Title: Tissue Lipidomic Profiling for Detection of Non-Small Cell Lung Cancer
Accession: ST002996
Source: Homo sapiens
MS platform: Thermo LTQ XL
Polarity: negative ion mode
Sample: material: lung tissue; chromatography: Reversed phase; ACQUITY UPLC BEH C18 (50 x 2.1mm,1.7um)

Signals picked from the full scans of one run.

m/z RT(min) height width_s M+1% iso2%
122.023 1.55 3.1e5 20 - -
337.205 1.55 3.0e5 20 - -
485.384 1.55 2.9e5 9 - -
507.368 1.55 2.6e5 14 - -
382.241 1.55 2.5e5 11 - -
174.039 1.55 2.2e5 15 - -
477.358 1.55 2.2e5 13 - -
279.038 1.55 2.1e5 19 - -
479.337 1.55 2.1e5 13 - -
425.257 1.55 2.1e5 14 - -
539.334 1.55 1.9e5 14 - -
585.363 1.55 1.9e5 12 - -
545.420 1.55 1.8e5 13 - -
469.352 1.55 1.8e5 16 - -
662.440 1.55 1.7e5 9 - -
678.397 1.55 1.7e5 8 - -
560.334 1.55 1.7e5 17 - -
311.001 1.55 1.7e5 23 - -
441.321 1.55 1.5e5 11 - -
443.301 1.55 1.5e5 14 - -
105.018 1.55 1.5e5 14 - -
505.332 1.55 1.3e5 19 - -
210.004 1.55 1.2e5 25 - -
207.014 1.55 1.2e5 20 - -
621.332 1.55 1.2e5 23 - -
366.300 1.55 1.2e5 7 - -
155.008 1.55 1.1e5 63 - -
594.341 1.55 1.1e5 11 - -
212.848 1.55 7.7e4 11 - -
139.005 1.57 5.0e5 15 - -
509.383 1.57 4.5e5 17 30 -
166.013 1.57 4.5e5 16 - -
165.039 1.57 4.0e5 16 - -
772.476 1.57 4.0e5 8 54 -
136.998 1.57 3.9e5 70 - -
185.009 1.57 3.5e5 32 - -
165.018 1.57 3.5e5 32 - -
370.294 1.57 3.5e5 12 - -
320.062 1.57 3.0e5 34 - -
367.263 1.57 2.7e5 17 - -
